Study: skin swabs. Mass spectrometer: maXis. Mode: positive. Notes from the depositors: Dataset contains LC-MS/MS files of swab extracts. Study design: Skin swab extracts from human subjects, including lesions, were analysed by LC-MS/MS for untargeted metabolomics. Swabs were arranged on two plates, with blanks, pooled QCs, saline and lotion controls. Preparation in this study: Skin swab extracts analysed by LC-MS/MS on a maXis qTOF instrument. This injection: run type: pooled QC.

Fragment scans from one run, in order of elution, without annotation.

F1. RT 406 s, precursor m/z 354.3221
97.1025 301
111.0631 373
114.0771 449
117.0760 425
125.1355 373
129.0712 309
132.0885 413
151.0945 449
189.1637 305
228.1282 518
280.0007 329
313.2858 309
314.2926 545
315.2858 281
320.0251 309
331.2992 999
331.3413 497
332.3046 461

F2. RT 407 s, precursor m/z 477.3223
99.0808 85
125.1256 120
148.9406 113
250.1843 69
251.7854 83
254.2012 73
301.7231 70
337.1652 80
342.2958 81
342.9060 73
359.2924 161
361.9952 69
421.3652 100
455.5502 100
475.3096 382
475.3860 128
475.8050 246
477.3179 999

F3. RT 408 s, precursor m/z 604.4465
119.0524 841
156.9845 780
164.9173 902
173.1560 964
193.0605 649
193.1286 640
207.0974 596
221.1444 832
242.9597 683
261.2168 841
263.1476 745
388.2252 613
394.2090 692
431.2830 762
577.2886 806
587.4160 867
588.4167 999
601.9404 859

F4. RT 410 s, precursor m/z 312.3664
85.1038 12
129.0613 11
143.0118 10
183.2011 6
198.9941 7
209.1973 8
237.1691 14
269.2915 10
288.9136 7
288.9641 6
310.0703 6
310.3098 5
310.3488 128
312.3619 999

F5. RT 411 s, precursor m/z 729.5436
89.0637 242
133.0918 331
134.9750 149
147.1066 269
173.1297 147
177.1180 227
215.2022 149
221.1453 181
223.1553 135
237.1473 157
293.7209 162
425.2201 227
485.2115 163
495.3681 142
547.3461 999
548.3594 149
581.2994 160
726.4423 147

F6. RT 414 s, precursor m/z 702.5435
133.0826 999
175.0933 547
177.1024 547
188.1243 407
191.1331 687
193.1166 497
216.1234 592
367.2101 480
459.2723 497
497.3245 575
504.2974 491
516.3369 402
603.4324 793
610.0584 452
679.0249 514
685.0673 592
685.5035 441
700.4306 966

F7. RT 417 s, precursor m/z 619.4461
227.9271 159
255.1298 115
256.0990 120
267.9518 124
274.9241 111
283.0720 218
311.9336 158
331.9539 111
362.2201 165
363.2378 123
393.9659 244
412.2472 135
413.9681 211
415.9682 109
477.9907 123
540.0038 273
598.8831 111
619.4412 999

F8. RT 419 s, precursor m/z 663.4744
145.0849 456
155.0937 747
212.7942 985
215.2044 595
223.1542 622
260.1784 595
276.7123 509
314.1801 589
349.1846 549
447.7499 608
473.8493 648
519.3152 509
645.4624 509
660.5080 695
661.3528 483
661.3907 952
661.4442 827
661.9481 999

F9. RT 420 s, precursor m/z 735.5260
161.1221 38
176.1418 43
182.9517 36
193.0428 76
243.2379 39
257.2307 104
325.2348 39
386.2594 47
398.1891 38
477.3713 42
557.3068 43
600.1234 37
613.3951 47
643.4011 40
695.3714 36
733.3254 37
733.5159 71
735.5186 999

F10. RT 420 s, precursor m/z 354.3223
99.1173 276
101.0600 203
113.0767 668
114.0276 217
117.0709 285
165.1025 259
195.1674 234
213.1602 288
225.2077 231
246.2210 212
271.0851 209
313.2842 649
331.2969 999
332.2954 200
332.3195 274
335.2802 274
336.3064 305
352.3131 474

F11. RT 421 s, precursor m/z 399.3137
179.1755 918
257.2147 465
293.1879 616
316.1608 778
320.0445 639
323.3146 999
337.2587 476
357.9199 674
361.0930 929
361.9073 569
362.3088 964
369.2644 744
377.1421 766
383.2179 755
383.2646 569
384.3165 778
397.2650 755
397.2922 860

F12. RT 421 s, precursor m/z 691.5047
177.1145 38
190.1593 29
206.8183 32
257.2234 41
263.0608 32
281.1108 30
367.7462 27
369.3049 43
416.2718 26
436.9839 27
439.3119 28
545.2518 44
569.8846 31
610.0894 32
683.9461 26
686.9563 27
689.4035 43
691.4968 999

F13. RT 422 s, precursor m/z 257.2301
95.0817 101
105.0740 254
109.0990 266
113.1392 110
119.0912 176
157.0263 82
161.1327 269
162.1286 124
172.1294 71
175.1489 481
176.1502 40
176.1713 76
177.1634 90
187.1435 135
201.1583 224
202.9919 48
237.1016 97
257.2277 999

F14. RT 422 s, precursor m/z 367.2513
187.0260 574
198.0097 518
199.0083 674
202.1616 762
213.0503 437
214.0607 518
227.0529 450
235.1123 462
283.1367 743
301.1609 943
303.1387 581
306.9539 556
313.0439 612
319.1530 999
320.1573 406
325.2143 681
342.1592 906
365.1891 456

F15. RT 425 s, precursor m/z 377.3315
80.9442 162
89.0610 496
117.0907 316
151.0989 298
177.1041 309
183.2211 173
195.1243 701
210.8110 242
213.0306 253
271.2609 217
291.1364 206
305.1506 330
318.2295 239
333.3079 224
334.8708 209
353.1385 213
375.3137 242
377.3282 999

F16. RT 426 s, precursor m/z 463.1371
103.0883 89
147.1026 91
207.0341 403
223.0622 999
224.0675 127
225.0447 223
266.9950 106
281.0529 298
282.0498 77
297.0826 346
298.0893 79
299.0619 398
299.0892 139
300.0581 95
341.0131 98
355.0801 221
371.1024 107
460.2974 144

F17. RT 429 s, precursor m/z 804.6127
89.0595 471
133.0886 999
231.0185 277
257.1610 450
336.8812 282
341.8257 298
364.0550 293
428.2245 445
501.3296 324
504.2545 361
533.7488 392
547.3209 539
591.3368 565
606.1725 424
620.2627 486
781.4827 350
788.1368 377
797.4379 308

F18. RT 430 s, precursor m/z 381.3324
138.1286 80
193.0510 34
199.0310 73
204.8245 53
299.1260 87
309.8508 19
311.1860 46
334.2097 42
347.2827 81
357.8371 51
364.3195 60
365.2876 34
366.1469 62
366.2754 66
381.3288 999

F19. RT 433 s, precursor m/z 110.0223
87.0116 102
100.0157 118
110.0203 999

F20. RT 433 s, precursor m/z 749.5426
87.0456 796
146.1266 623
290.1836 714
338.1648 631
376.9944 661
419.8019 578
494.2084 646
531.2750 496
543.1669 653
575.0043 473
634.4877 661
672.5224 511
691.3656 556
692.3776 901
729.5375 601
745.4763 999
745.9677 796
747.4617 503

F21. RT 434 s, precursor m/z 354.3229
95.0142 37
99.0627 104
101.0423 88
111.1195 56
113.0744 88
129.0737 72
140.0911 43
147.0853 67
167.1759 41
169.0012 40
174.1374 38
307.2032 41
314.2883 40
331.3015 424
332.3023 163
337.2945 41
337.3233 40
354.3186 999

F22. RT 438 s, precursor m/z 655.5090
89.0584 355
111.1196 254
124.0919 342
127.1449 278
133.0849 999
135.0301 188
214.0794 241
259.2442 305
266.1578 278
285.2789 215
353.2805 766
368.2528 199
437.3394 225
508.9126 254
536.3397 313
621.4308 241
652.3478 212
655.5000 604

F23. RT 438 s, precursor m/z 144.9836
85.0368 28
103.9577 91
104.9573 24
105.9519 27
121.9636 413
122.0084 72
122.0318 36
122.0467 28
122.0970 10
122.1603 9
122.9594 19
131.9566 250
132.0058 26
132.0591 9
132.9559 13
144.9796 999

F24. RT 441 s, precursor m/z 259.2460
93.0665 65
97.0982 197
109.0940 109
111.1133 59
121.0968 86
122.1035 76
123.1144 149
135.1098 134
149.1257 159
161.1241 94
163.1426 510
175.1481 125
177.1577 999
178.1631 145
189.1577 452
190.1586 98
203.1719 522
217.1963 67

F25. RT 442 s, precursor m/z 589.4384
87.0777 262
103.0746 254
118.0859 407
149.1324 371
207.1099 302
208.1811 305
228.1177 999
248.1920 309
249.1731 280
259.2250 251
283.1125 356
308.1856 247
349.2019 302
440.3664 258
523.1115 273
562.3625 291
569.0983 294
587.8571 269

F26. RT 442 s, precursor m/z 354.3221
93.0394 42
95.0832 35
99.0585 81
101.0368 39
103.0626 44
113.0770 159
121.0660 41
127.0921 39
128.0994 44
140.0910 63
165.1638 37
252.2509 45
294.0987 41
298.3424 45
313.2955 122
331.3022 410
332.3076 130
354.3202 999

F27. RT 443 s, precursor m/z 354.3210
77.0037 29
97.0463 31
99.0630 53
101.0435 32
113.0794 78
117.0810 33
124.1185 29
141.1067 30
155.1036 36
172.1048 32
296.2969 29
313.2920 198
314.2925 67
331.3041 435
332.3058 85
333.3124 45
336.3172 31
354.3192 999

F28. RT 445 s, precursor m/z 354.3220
99.0614 94
99.1135 54
101.0428 50
117.0743 48
127.0714 46
129.0800 50
131.0839 75
142.0702 48
171.1613 53
228.1274 77
284.2343 42
295.2740 63
310.1457 43
313.2888 225
331.3037 585
332.3061 128
336.3087 44
354.3189 999

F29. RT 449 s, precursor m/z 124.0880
123.1036 102
123.9490 65
123.9625 71
124.0880 999

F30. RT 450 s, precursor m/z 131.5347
74.9672 41
90.8687 129
90.9010 68
90.9639 27
103.9566 513
111.0198 999
112.9665 118
112.9905 154
117.9603 207
121.9670 695
122.9611 184

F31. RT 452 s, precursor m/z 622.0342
183.1040 38
212.9240 42
247.1483 35
254.9274 41
267.9442 36
294.2039 40
315.0500 37
331.9637 34
373.3284 39
414.9654 44
477.9975 53
540.0076 101
543.3893 37
551.3889 43
603.5438 63
619.4628 58
619.5536 56
622.0278 999

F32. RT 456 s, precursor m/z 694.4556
117.0902 32
133.0863 54
177.1019 43
203.0784 35
287.2595 49
379.3034 33
391.2540 32
443.2809 31
578.3710 41
648.3533 33
658.3779 42
676.5995 40
683.9626 57
687.3767 35
691.4982 999
691.9847 30
692.5021 747
694.4467 181

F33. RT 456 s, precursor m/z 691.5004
89.0598 12
134.0902 13
185.1872 13
228.1189 20
285.0751 15
293.1924 12
318.2020 13
326.0613 16
333.1868 23
334.2094 22
366.2725 12
429.9682 14
455.2977 14
657.3629 17
675.5976 24
689.4655 17
689.5112 19
691.4968 999

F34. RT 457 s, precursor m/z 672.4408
132.0765 163
177.1124 198
193.0507 260
231.0956 296
298.1721 316
301.0009 272
323.2523 284
333.1915 284
341.2216 213
485.3795 204
510.5632 171
544.3929 207
618.3008 237
628.9087 284
639.0625 169
664.9904 331
670.4643 222
672.4380 999

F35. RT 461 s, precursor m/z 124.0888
105.9529 122
124.0853 999

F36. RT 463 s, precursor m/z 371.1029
91.0578 124
156.0230 40
226.2169 346
227.2139 142
249.0057 115
265.0174 46
266.9968 381
284.2966 129
285.0074 486
286.0251 258
326.0361 70
329.2346 274
329.3928 263
355.0624 999
356.0685 271
357.0823 220
369.3066 142
369.4000 215

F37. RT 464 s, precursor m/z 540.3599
114.0937 28
133.0898 37
187.1138 26
221.1336 41
223.0616 33
229.2136 32
262.2074 31
357.0605 34
369.0435 27
371.0932 34
423.2378 26
507.8580 26
529.3741 36
530.3569 27
537.8786 58
538.3760 40
538.5886 35
540.3546 999

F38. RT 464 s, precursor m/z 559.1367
101.0627 153
117.0910 106
136.0650 129
209.1188 160
226.0848 121
262.1252 140
282.0594 237
286.0044 104
286.3154 147
371.1043 119
373.1119 112
374.0984 114
476.9410 140
495.8970 112
518.3661 231
556.4009 112
557.3898 261
559.1315 999

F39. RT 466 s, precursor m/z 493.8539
89.0620 189
99.0782 161
121.1048 192
125.0610 175
133.0845 917
177.1114 601
226.2703 174
254.1375 226
313.3152 181
333.1988 205
351.1920 168
353.2221 174
358.3187 174
373.2265 162
475.4055 185
481.2504 211
485.3437 967
485.8438 999

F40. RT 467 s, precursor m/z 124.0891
106.9594 134
124.0887 999

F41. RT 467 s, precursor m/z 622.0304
117.0908 68
163.1107 40
175.1305 48
227.9266 40
233.1695 52
274.9469 40
291.9518 43
331.9535 74
393.9718 44
435.9838 42
475.9892 102
477.9841 63
496.3008 42
540.0120 80
618.3425 40
619.3920 51
620.5065 39
622.0312 999

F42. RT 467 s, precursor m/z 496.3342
81.0695 101
125.1470 111
177.1198 84
259.1666 115
283.1759 135
298.3507 94
373.2253 99
404.4485 105
420.2294 88
421.2309 79
473.3505 85
475.3873 112
476.4045 75
486.3428 85
494.3503 161
494.5627 800
494.7985 84
496.3274 999

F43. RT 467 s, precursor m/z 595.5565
103.0752 180
133.0867 198
147.1009 89
200.0204 141
249.1574 94
282.0499 96
297.2329 103
352.1785 116
368.9396 121
413.2861 201
474.2676 109
474.8319 118
515.3787 89
567.3810 149
577.4782 114
577.5276 103
579.5240 102
595.5507 999

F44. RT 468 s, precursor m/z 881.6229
89.0622 6
115.0728 6
115.1103 8
133.0879 6
228.1980 7
263.2330 6
271.1598 7
305.1420 7
307.8950 8
309.1958 6
314.3085 7
475.2775 7
477.3432 7
623.3611 7
842.3784 6
877.6852 21
878.6635 17
881.6160 999

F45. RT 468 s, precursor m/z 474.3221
103.0814 764
118.9951 927
148.1134 662
167.0657 713
203.1827 897
207.9608 835
210.1131 723
217.9766 978
279.1387 744
288.0105 988
351.1891 999
358.8760 764
377.2146 703
392.8853 653
393.1836 734
431.7996 978
433.3014 653
455.3608 591

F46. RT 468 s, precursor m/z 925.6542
249.9243 39
319.9379 63
321.9349 55
339.9373 46
545.9702 54
565.9586 98
675.9724 40
677.9846 87
789.9970 136
790.0656 40
791.0008 50
922.0130 999
923.0186 559
923.1169 72
923.6727 160
923.7369 58
924.0255 94
925.6509 717

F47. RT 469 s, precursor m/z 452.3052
133.0881 388
184.2081 214
212.2135 162
219.1152 206
228.1154 214
254.1463 267
259.1803 144
276.1449 282
323.0374 247
327.6526 159
351.1824 141
397.1747 191
450.3137 455
452.3002 999

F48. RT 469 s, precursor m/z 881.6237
147.1045 22
251.1546 18
403.3036 16
521.3601 12
533.3635 15
553.3539 11
576.8937 15
597.3649 12
731.9281 17
737.4843 14
749.3940 17
780.4462 11
781.5745 18
841.7639 12
877.6794 35
878.6685 19
879.6269 14
881.6158 999

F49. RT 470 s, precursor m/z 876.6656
115.0758 293
127.1503 339
133.0850 577
155.1828 258
159.1325 210
175.0973 201
284.1713 316
453.2605 192
526.8048 250
569.8885 250
616.3982 198
641.9468 169
753.2040 250
780.5571 247
859.6226 250
861.6207 233
874.5718 198
876.6551 999

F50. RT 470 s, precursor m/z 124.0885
105.9549 87
124.0875 999

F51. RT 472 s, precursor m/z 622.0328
99.0814 56
118.0854 47
227.9268 103
257.0709 47
291.2313 60
331.9502 59
355.3018 49
368.2803 56
393.9790 52
455.9899 65
457.9789 61
479.3068 65
540.0060 113
558.0107 52
619.4203 155
619.9227 81
620.0829 71
622.0322 999

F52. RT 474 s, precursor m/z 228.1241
97.0991 958
153.1275 766
169.9469 876
187.1039 999

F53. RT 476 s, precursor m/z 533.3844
96.9209 28
230.2170 57
244.8428 9
270.0635 47
286.2179 45
287.1820 83
314.2084 25
326.8017 34
345.3044 38
440.1883 47
447.2820 28
471.0547 43
507.3274 28
531.4587 40
533.3799 999

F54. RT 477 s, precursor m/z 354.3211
75.0262 32
99.0641 99
101.0433 127
113.0787 197
117.0735 57
128.0972 37
131.0879 103
140.0880 28
144.0838 31
179.1841 38
239.8877 32
295.2899 35
313.2910 179
331.3032 684
332.3052 97
333.2979 33
336.3038 39
354.3179 999

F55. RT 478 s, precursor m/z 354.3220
77.0105 62
97.0468 83
99.0613 161
99.0766 85
117.0736 77
129.0953 56
131.0895 113
146.1056 52
163.1147 60
293.2615 65
313.2931 457
320.2831 68
329.9014 59
331.3022 999
332.3006 266
333.3165 60
336.3138 70
349.3031 66

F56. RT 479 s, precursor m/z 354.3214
75.0271 57
85.0452 35
97.1038 40
111.1158 39
113.0798 51
129.0706 59
140.0898 73
229.1991 38
295.2841 110
296.2866 47
313.2928 301
314.2988 61
315.3049 34
331.3033 659
332.3063 152
336.3141 49
337.2316 32
354.3184 999

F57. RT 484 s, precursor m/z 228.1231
90.9825 171
159.9643 100
182.0683 120
210.1048 28
228.1244 999

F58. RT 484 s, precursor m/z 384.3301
109.8617 41
147.9948 96
211.0484 107
211.1473 86
230.1612 94
243.2121 61
259.2471 50
264.0704 88
295.1728 90
305.2877 60
327.1547 105
338.3383 170
364.8774 83
365.0045 52
370.1060 79
382.3328 115
382.4442 66
384.3300 999

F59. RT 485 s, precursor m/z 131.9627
103.9530 320
121.9673 999
131.9644 443

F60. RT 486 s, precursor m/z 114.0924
114.0757 268
114.0928 999
